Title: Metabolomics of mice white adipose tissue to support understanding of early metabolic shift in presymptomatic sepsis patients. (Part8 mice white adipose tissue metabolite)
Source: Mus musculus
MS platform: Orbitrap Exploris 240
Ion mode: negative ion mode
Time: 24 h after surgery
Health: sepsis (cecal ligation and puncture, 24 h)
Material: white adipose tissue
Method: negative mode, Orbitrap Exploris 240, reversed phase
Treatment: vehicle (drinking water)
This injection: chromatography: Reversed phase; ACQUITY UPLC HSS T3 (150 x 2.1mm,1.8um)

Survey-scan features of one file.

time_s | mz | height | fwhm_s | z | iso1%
438 | 155.071 | 4.6e4 | 3 | - | -
438 | 231.124 | 4.5e4 | 3 | - | -
438 | 205.035 | 4.1e4 | 13 | - | -
438 | 317.037 | 3.8e4 | 8 | - | -
439 | 353.014 | 7.9e4 | 3 | - | -
439 | 102.934 | 4.8e4 | 7 | - | -
439 | 424.225 | 3.2e4 | 3 | - | -
440 | 348.051 | 8.6e4 | 3 | - | -
440 | 255.070 | 8.2e4 | 3 | - | -
440 | 338.023 | 6.9e4 | 3 | - | -
440 | 271.166 | 6.4e4 | 3 | - | -
440 | 362.030 | 3.7e4 | 3 | - | -
440 | 203.129 | 3.2e4 | 3 | - | -
440 | 225.113 | 5.9e4 | 3 | - | -
440 | 315.145 | 3.5e4 | 4 | - | -
440 | 301.006 | 3.2e4 | 6 | - | -
440 | 275.150 | 3.1e4 | 3 | - | -
441 | 145.087 | 1.0e5 | 3 | - | -
441 | 303.145 | 7.1e4 | 3 | - | -
442 | 375.024 | 3.3e4 | 5 | - | -
442 | 300.026 | 1.9e5 | 3 | - | -
442 | 301.023 | 1.3e5 | 3 | - | -
443 | 357.196 | 9.6e4 | 3 | - | -
443 | 301.202 | 8.1e4 | 3 | - | -
443 | 199.098 | 3.6e4 | 7 | - | -
443 | 389.182 | 3.5e4 | 7 | - | -
444 | 255.062 | 1.1e5 | 3 | - | -
444 | 371.255 | 6.3e4 | 3 | - | -
444 | 287.198 | 1.9e5 | 3 | - | -
444 | 241.039 | 1.7e5 | 3 | - | -
444 | 375.933 | 9.6e4 | 3 | - | -
444 | 224.027 | 7.0e4 | 3 | - | -
444 | 225.025 | 6.8e4 | 3 | - | -
444 | 102.934 | 4.4e4 | 3 | - | -
445 | 185.082 | 1.2e5 | 4 | - | -
446 | 231.124 | 4.4e4 | 6 | - | -
446 | 273.134 | 3.5e4 | 5 | - | -
446 | 395.892 | 3.3e4 | 15 | - | -
447 | 313.111 | 4.0e4 | 3 | - | -
447 | 243.171 | 3.6e4 | 3 | - | -
448 | 405.925 | 1.1e5 | 4 | 1 | 30
448 | 380.033 | 4.1e4 | 3 | - | -
448 | 299.186 | 1.9e5 | 3 | - | -
448 | 281.176 | 1.7e5 | 3 | - | -
448 | 152.035 | 4.6e4 | 3 | - | -
448 | 403.197 | 4.2e4 | 4 | - | -
449 | 338.004 | 3.2e4 | 3 | - | -
450 | 165.979 | 1.4e5 | 3 | - | -
450 | 295.155 | 7.6e4 | 3 | - | -
450 | 159.103 | 4.5e4 | 3 | - | -
450 | 348.033 | 4.2e4 | 4 | - | -
450 | 462.878 | 9.5e4 | 80 | - | -
451 | 297.171 | 1.3e5 | 3 | - | -
451 | 168.103 | 7.0e4 | 3 | - | -
452 | 102.934 | 5.8e4 | 8 | - | -
452 | 185.118 | 9.5e4 | 3 | - | -
452 | 269.085 | 6.6e4 | 3 | - | -
453 | 188.951 | 1.7e5 | 3 | - | -
453 | 190.949 | 1.5e5 | 3 | - | -
453 | 144.962 | 1.3e5 | 3 | - | -
453 | 294.066 | 7.2e4 | 3 | - | -
453 | 133.907 | 5.7e4 | 9 | - | -
454 | 429.970 | 6.6e4 | 7 | 1 | 26
454 | 417.213 | 5.7e4 | 3 | - | -
454 | 293.984 | 4.5e4 | 3 | - | -
456 | 134.988 | 1.8e5 | 3 | - | -
456 | 152.035 | 1.1e5 | 3 | - | -
456 | 345.155 | 7.0e4 | 3 | - | -
456 | 133.906 | 6.2e4 | 3 | - | -
456 | 219.951 | 6.1e4 | 11 | - | -
456 | 536.084 | 5.3e4 | 2 | - | -
456 | 287.150 | 3.9e4 | 4 | - | -
456 | 159.103 | 4.9e4 | 4 | - | -
457 | 538.826 | 3.6e4 | 28 | - | -
458 | 386.860 | 3.1e4 | 33 | - | -
458 | 197.963 | 1.3e5 | 70 | - | -
458 | 221.082 | 7.6e4 | 4 | - | -
458 | 102.934 | 6.5e4 | 7 | - | -
458 | 152.978 | 4.1e4 | 42 | - | -
458 | 147.942 | 3.5e4 | 28 | - | -
459 | 291.070 | 1.5e5 | 3 | - | -
459 | 399.977 | 6.7e4 | 10 | - | -
459 | 239.129 | 3.2e4 | 7 | - | -
460 | 475.975 | 7.1e4 | 7 | - | -
460 | 443.967 | 5.2e4 | 3 | - | -
460 | 608.809 | 1.2e5 | 85 | 1 | 15
460 | 241.145 | 3.1e4 | 5 | - | -
460 | 465.946 | 3.1e4 | 5 | - | -
461 | 299.198 | 2.0e5 | 3 | - | -
461 | 431.229 | 1.4e5 | 3 | - | -
461 | 403.953 | 5.8e4 | 11 | - | -
461 | 413.191 | 4.5e4 | 3 | - | -
462 | 373.045 | 7.4e4 | 5 | - | -
462 | 479.944 | 4.9e4 | 5 | - | -
462 | 505.049 | 4.4e4 | 5 | - | -
462 | 442.167 | 3.1e4 | 19 | - | -
462 | 329.085 | 8.4e4 | 3 | - | -
462 | 524.776 | 3.1e4 | 11 | - | -
463 | 199.134 | 1.5e5 | 3 | - | -
463 | 423.075 | 7.2e4 | 3 | - | -
463 | 173.118 | 6.0e4 | 4 | - | -
463 | 278.890 | 4.0e4 | 18 | - | -
463 | 446.161 | 3.2e4 | 13 | - | -
463 | 355.849 | 3.1e4 | 22 | - | -
464 | 426.952 | 1.2e5 | 3 | - | -
464 | 298.047 | 1.0e5 | 3 | - | -
464 | 411.979 | 9.1e4 | 3 | - | -
464 | 489.973 | 8.9e4 | 8 | - | -
464 | 299.044 | 6.3e4 | 3 | - | -
464 | 249.113 | 5.8e4 | 3 | - | -
464 | 227.129 | 5.1e4 | 3 | - | -
464 | 440.041 | 4.6e4 | 3 | - | -
465 | 281.027 | 1.4e5 | 3 | - | -
465 | 416.207 | 1.1e5 | 3 | - | -
465 | 349.903 | 5.6e4 | 67 | - | -
465 | 211.134 | 5.1e4 | 4 | - | -
465 | 602.765 | 3.2e4 | 9 | - | -
466 | 102.934 | 6.2e4 | 7 | - | -
466 | 329.234 | 4.9e4 | 5 | - | -
466 | 248.922 | 3.7e4 | 26 | - | -
466 | 270.971 | 3.2e4 | 11 | - | -
467 | 99.926 | 9.5e4 | 10 | - | -
467 | 253.145 | 9.1e4 | 3 | - | -
467 | 223.901 | 8.3e4 | 13 | - | -
467 | 219.951 | 7.1e4 | 6 | - | -
467 | 147.947 | 4.9e4 | 17 | - | -
467 | 327.164 | 4.3e4 | 3 | - | -
467 | 158.939 | 4.2e4 | 24 | - | -
467 | 212.921 | 3.9e4 | 6 | - | -
467 | 171.947 | 3.5e4 | 17 | - | -
467 | 496.141 | 1.5e5 | 3 | - | -
467 | 486.112 | 1.3e5 | 3 | - | -
467 | 449.952 | 1.3e5 | 3 | - | -
467 | 473.836 | 8.0e4 | 74 | - | -
467 | 333.207 | 6.9e4 | 3 | - | -
467 | 465.211 | 6.5e4 | 3 | - | -
467 | 679.705 | 3.9e4 | 17 | - | -
467 | 163.978 | 3.5e4 | 15 | - | -
468 | 193.087 | 8.5e4 | 3 | - | -
468 | 186.934 | 3.7e4 | 12 | - | -
468 | 556.817 | 3.2e4 | 20 | - | -
469 | 484.790 | 9.8e4 | 85 | - | -
469 | 544.819 | 4.9e4 | 41 | - | -
469 | 690.694 | 3.2e4 | 6 | - | -
469 | 365.922 | 1.6e5 | 3 | - | -
469 | 102.933 | 8.5e4 | 4 | - | -
469 | 534.781 | 5.7e4 | 62 | - | -
469 | 624.707 | 4.4e4 | 64 | - | -
470 | 370.003 | 1.7e5 | 3 | - | -
470 | 400.972 | 1.6e5 | 3 | - | -
470 | 447.980 | 1.5e5 | 3 | - | -
470 | 427.989 | 1.4e5 | 3 | - | -
470 | 484.915 | 1.3e5 | 3 | - | -
470 | 377.947 | 1.3e5 | 3 | - | -
470 | 417.961 | 1.1e5 | 3 | - | -
470 | 328.956 | 9.2e4 | 3 | - | -
470 | 239.060 | 6.4e4 | 3 | - | -
470 | 530.792 | 5.4e4 | 20 | - | -
470 | 393.894 | 5.0e4 | 80 | - | -
470 | 617.768 | 4.9e4 | 35 | - | -
470 | 584.188 | 4.0e4 | 3 | - | -
470 | 678.797 | 3.9e4 | 18 | - | -
470 | 184.890 | 3.8e4 | 22 | - | -
470 | 408.842 | 3.8e4 | 10 | - | -
470 | 100.953 | 3.5e4 | 24 | - | -
470 | 179.903 | 3.4e4 | 10 | - | -
470 | 505.801 | 3.4e4 | 38 | - | -
470 | 488.778 | 3.2e4 | 8 | - | -
471 | 511.818 | 4.1e4 | 7 | - | -
471 | 312.172 | 3.7e4 | 20 | - | -
471 | 142.929 | 3.4e4 | 7 | - | -
471 | 687.755 | 3.3e4 | 7 | - | -
471 | 266.896 | 3.1e4 | 9 | - | -
471 | 229.145 | 1.2e5 | 3 | - | -
471 | 383.244 | 9.3e4 | 5 | - | -
471 | 214.880 | 4.3e4 | 9 | - | -
471 | 127.942 | 3.8e4 | 40 | - | -
471 | 398.887 | 3.5e4 | 36 | - | -
472 | 616.768 | 4.5e4 | 41 | - | -
472 | 188.888 | 3.8e4 | 16 | - | -
472 | 221.843 | 3.5e4 | 22 | - | -
472 | 251.938 | 3.4e4 | 5 | - | -
472 | 464.880 | 3.1e4 | 5 | - | -
472 | 497.850 | 3.1e4 | 4 | - | -
473 | 223.901 | 8.9e4 | 12 | - | -
473 | 446.161 | 4.9e4 | 58 | - | -
473 | 186.934 | 3.4e4 | 35 | - | -
473 | 363.882 | 3.2e4 | 6 | - | -
473 | 133.907 | 1.0e5 | 19 | - | -
473 | 503.989 | 5.5e4 | 7 | - | -
473 | 489.825 | 4.7e4 | 52 | - | -
473 | 256.921 | 4.0e4 | 66 | - | -
473 | 212.921 | 3.8e4 | 3 | - | -
473 | 94.917 | 3.5e4 | 8 | - | -
473 | 475.836 | 3.5e4 | 6 | - | -
474 | 315.181 | 8.8e4 | 3 | - | -
474 | 744.784 | 3.9e4 | 21 | - | -
474 | 474.192 | 3.5e4 | 5 | - | -
474 | 672.779 | 3.3e4 | 10 | - | -
474 | 114.949 | 3.1e4 | 6 | - | -
475 | 437.241 | 8.7e4 | 3 | - | -
475 | 654.805 | 3.5e4 | 12 | - | -
475 | 187.889 | 3.4e4 | 18 | - | -
475 | 476.831 | 5.8e4 | 72 | - | -
475 | 669.749 | 4.4e4 | 72 | - | -
475 | 156.895 | 3.2e4 | 16 | - | -
476 | 316.948 | 8.9e4 | 86 | - | -
476 | 341.179 | 5.5e4 | 5 | - | -
476 | 507.876 | 3.4e4 | 3 | - | -
476 | 388.890 | 3.1e4 | 3 | - | -
477 | 353.849 | 6.4e4 | 70 | - | -
477 | 598.854 | 4.9e4 | 70 | - | -
477 | 486.786 | 5.1e4 | 70 | - | -
477 | 222.901 | 4.1e4 | 20 | - | -
477 | 248.922 | 3.5e4 | 15 | - | -
477 | 608.736 | 3.5e4 | 31 | - | -
477 | 159.008 | 3.2e4 | 19 | - | -
478 | 223.134 | 1.1e5 | 3 | - | -
478 | 239.067 | 1.0e5 | 4 | - | -
478 | 236.106 | 6.3e4 | 3 | - | -
478 | 346.864 | 4.0e4 | 45 | - | -
478 | 327.906 | 4.0e4 | 72 | - | -
478 | 199.900 | 3.8e4 | 20 | - | -
478 | 403.850 | 3.5e4 | 12 | - | -
479 | 438.099 | 1.7e5 | 3 | - | -
479 | 418.041 | 1.3e5 | 3 | - | -
479 | 180.067 | 7.1e4 | 3 | - | -
479 | 430.066 | 6.5e4 | 3 | - | -
479 | 219.950 | 6.1e4 | 12 | - | -
479 | 126.905 | 3.6e4 | 38 | - | -
479 | 141.868 | 3.2e4 | 22 | - | -
480 | 102.934 | 7.3e4 | 6 | - | -
480 | 619.767 | 6.7e4 | 8 | - | -
480 | 435.206 | 9.4e4 | 3 | - | -
480 | 470.838 | 8.7e4 | 71 | - | -
480 | 231.871 | 4.9e4 | 73 | - | -
480 | 294.869 | 4.5e4 | 77 | - | -
480 | 508.873 | 3.8e4 | 29 | - | -
480 | 141.936 | 3.4e4 | 26 | - | -
481 | 328.827 | 1.3e5 | 81 | - | -
481 | 195.139 | 1.0e5 | 3 | - | -
481 | 103.920 | 4.9e4 | 66 | - | -
481 | 778.711 | 3.9e4 | 14 | - | -
481 | 690.750 | 3.8e4 | 58 | - | -
481 | 343.893 | 3.7e4 | 66 | - | -
481 | 392.894 | 3.2e4 | 18 | - | -
481 | 174.926 | 3.2e4 | 43 | - | -
481 | 520.910 | 3.1e4 | 13 | - | -
481 | 630.765 | 3.1e4 | 10 | - | -
482 | 219.951 | 8.3e4 | 16 | - | -
482 | 688.753 | 7.1e4 | 80 | - | -
482 | 269.131 | 7.0e4 | 3 | - | -
482 | 622.707 | 6.4e4 | 81 | - | -
482 | 162.893 | 6.3e4 | 62 | - | -
482 | 214.051 | 4.0e4 | 3 | - | -
482 | 263.866 | 3.7e4 | 24 | - | -
482 | 344.864 | 3.1e4 | 14 | - | -
482 | 408.842 | 3.1e4 | 8 | - | -
482 | 473.996 | 1.7e5 | 7 | 1 | 39
482 | 337.861 | 1.2e5 | 75 | - | -
482 | 463.967 | 7.1e4 | 6 | - | -
482 | 437.222 | 3.9e4 | 3 | - | -
482 | 402.867 | 3.1e4 | 37 | - | -
482 | 496.790 | 3.1e4 | 16 | - | -
483 | 419.959 | 1.9e5 | 3 | - | -
483 | 243.160 | 1.9e5 | 3 | - | -
483 | 194.082 | 9.5e4 | 3 | - | -
483 | 401.993 | 9.5e4 | 3 | - | -
483 | 371.901 | 9.4e4 | 79 | - | -
483 | 462.889 | 7.5e4 | 25 | - | -
483 | 199.887 | 5.9e4 | 29 | - | -
483 | 112.988 | 4.0e4 | 6 | - | -
484 | 533.774 | 9.5e4 | 80 | - | -
484 | 538.826 | 4.2e4 | 35 | - | -
484 | 358.841 | 4.7e4 | 83 | - | -
485 | 487.994 | 7.5e4 | 4 | - | -
485 | 474.192 | 4.0e4 | 19 | - | -
486 | 660.168 | 9.2e4 | 3 | - | -
486 | 601.323 | 6.8e4 | 3 | - | -
486 | 435.206 | 5.9e4 | 3 | - | -
486 | 426.829 | 4.4e4 | 83 | - | -
486 | 309.857 | 3.9e4 | 40 | - | -
486 | 175.962 | 4.9e4 | 20 | - | -
487 | 336.026 | 1.8e5 | 3 | - | -
487 | 299.150 | 1.8e5 | 3 | - | -
487 | 382.012 | 1.5e5 | 3 | - | -
487 | 362.049 | 1.4e5 | 3 | - | -
487 | 369.986 | 9.9e4 | 3 | - | -
487 | 226.966 | 8.0e4 | 88 | - | -
487 | 489.954 | 7.1e4 | 3 | - | -
487 | 141.936 | 4.9e4 | 7 | - | -
487 | 305.861 | 4.1e4 | 64 | - | -
487 | 390.872 | 3.8e4 | 33 | - | -
487 | 119.033 | 3.8e4 | 12 | - | -
488 | 227.165 | 1.1e5 | 3 | - | -
488 | 443.949 | 1.1e5 | 3 | - | -
488 | 394.085 | 9.2e4 | 3 | - | -
488 | 433.920 | 8.1e4 | 3 | - | -
488 | 102.934 | 7.7e4 | 9 | - | -
488 | 338.022 | 5.2e4 | 3 | - | -
488 | 660.824 | 4.4e4 | 60 | - | -
488 | 380.922 | 3.2e4 | 7 | - | -
488 | 398.887 | 3.1e4 | 7 | - | -
488 | 411.305 | 2.0e5 | 3 | - | -
488 | 457.311 | 1.3e5 | 3 | - | -
488 | 153.900 | 1.3e5 | 75 | - | -
488 | 224.909 | 4.8e4 | 66 | - | -
488 | 539.825 | 3.9e4 | 24 | - | -
488 | 488.779 | 3.1e4 | 5 | - | -
489 | 223.900 | 9.4e4 | 18 | - | -
489 | 257.919 | 5.5e4 | 29 | - | -
489 | 212.921 | 5.3e4 | 38 | - | -
489 | 104.929 | 4.1e4 | 56 | - | -
489 | 330.827 | 3.8e4 | 19 | - | -
490 | 129.976 | 1.0e5 | 111 | - | -
490 | 478.777 | 5.7e4 | 89 | - | -
490 | 348.839 | 3.7e4 | 27 | - | -
490 | 147.947 | 3.6e4 | 4 | - | -
491 | 129.867 | 1.4e5 | 61 | - | -
491 | 209.834 | 1.1e5 | 54 | - | -
491 | 200.859 | 5.0e4 | 6 | - | -
491 | 241.914 | 4.7e4 | 16 | - | -
491 | 171.947 | 4.1e4 | 5 | - | -
491 | 673.743 | 3.8e4 | 32 | - | -
491 | 227.902 | 3.7e4 | 38 | - | -
491 | 306.908 | 3.6e4 | 20 | - | -
491 | 192.890 | 3.4e4 | 4 | - | -
492 | 488.829 | 7.3e4 | 69 | - | -
492 | 206.855 | 5.7e4 | 59 | - | -
492 | 256.867 | 4.3e4 | 14 | - | -
492 | 347.841 | 3.3e4 | 22 | - | -
492 | 392.894 | 3.3e4 | 7 | - | -
492 | 214.880 | 3.2e4 | 14 | - | -
492 | 216.870 | 3.1e4 | 9 | - | -
492 | 396.891 | 9.3e4 | 79 | - | -
492 | 676.797 | 8.1e4 | 80 | - | -
492 | 384.861 | 7.7e4 | 89 | - | -
492 | 471.837 | 7.3e4 | 79 | - | -
492 | 149.004 | 3.9e4 | 20 | - | -
492 | 576.862 | 3.8e4 | 26 | - | -
492 | 432.064 | 3.8e4 | 3 | - | -
492 | 263.866 | 3.1e4 | 7 | - | -
492 | 608.735 | 3.1e4 | 15 | - | -
493 | 271.893 | 8.8e4 | 60 | - | -
493 | 316.875 | 7.7e4 | 76 | - | -
493 | 242.082 | 6.2e4 | 3 | - | -
493 | 318.872 | 4.1e4 | 11 | - | -
493 | 214.926 | 3.9e4 | 65 | - | -
494 | 534.805 | 1.6e5 | 60 | - | -
494 | 312.851 | 1.0e5 | 60 | - | -
494 | 219.950 | 7.1e4 | 9 | - | -
494 | 294.953 | 5.0e4 | 79 | - | -
494 | 295.137 | 3.9e4 | 10 | - | -
494 | 573.789 | 3.9e4 | 39 | - | -
494 | 171.886 | 3.6e4 | 52 | - | -
494 | 130.984 | 3.6e4 | 27 | - | -
494 | 411.881 | 6.8e4 | 59 | - | -
494 | 235.858 | 6.0e4 | 62 | - | -
494 | 362.941 | 5.4e4 | 64 | - | -
494 | 657.749 | 5.2e4 | 36 | - | -
494 | 437.222 | 4.0e4 | 7 | - | -
494 | 100.953 | 3.3e4 | 21 | - | -
494 | 417.848 | 3.3e4 | 3 | - | -
495 | 216.883 | 7.8e4 | 29 | - | -
495 | 622.761 | 5.9e4 | 58 | - | -
496 | 161.850 | 1.1e5 | 54 | - | -
496 | 556.764 | 5.2e4 | 59 | - | -
496 | 672.780 | 4.2e4 | 31 | - | -
496 | 372.898 | 3.2e4 | 9 | - | -
496 | 230.843 | 1.0e5 | 37 | - | -
496 | 145.924 | 7.2e4 | 3 | - | -
496 | 754.739 | 6.6e4 | 41 | - | -
496 | 412.192 | 6.2e4 | 20 | - | -
496 | 197.902 | 5.3e4 | 55 | - | -
496 | 302.912 | 5.2e4 | 44 | - | -
496 | 523.775 | 4.9e4 | 56 | - | -
496 | 654.805 | 4.5e4 | 27 | - | -
496 | 519.778 | 4.3e4 | 28 | - | -
496 | 198.932 | 4.0e4 | 83 | - | -
496 | 182.902 | 3.7e4 | 32 | - | -
496 | 357.922 | 3.6e4 | 30 | - | -
496 | 114.949 | 3.2e4 | 12 | - | -
497 | 456.006 | 2.0e5 | 3 | - | -
497 | 525.989 | 1.7e5 | 3 | - | -
497 | 420.841 | 1.3e5 | 70 | - | -
497 | 444.022 | 1.2e5 | 3 | - | -
497 | 601.762 | 8.2e4 | 80 | - | -
497 | 102.934 | 8.2e4 | 7 | - | -
497 | 437.944 | 7.0e4 | 3 | - | -
497 | 502.008 | 6.4e4 | 3 | - | -
497 | 146.931 | 5.8e4 | 68 | - | -
497 | 541.824 | 4.4e4 | 70 | - | -
497 | 380.922 | 3.4e4 | 14 | - | -
498 | 476.776 | 1.9e5 | 106 | - | -
498 | 686.752 | 1.1e5 | 79 | - | -
498 | 494.790 | 9.4e4 | 81 | - | -
498 | 375.843 | 5.9e4 | 67 | - | -
498 | 670.780 | 8.5e4 | 51 | - | -
498 | 325.833 | 7.3e4 | 35 | - | -
498 | 257.176 | 7.0e4 | 3 | - | -
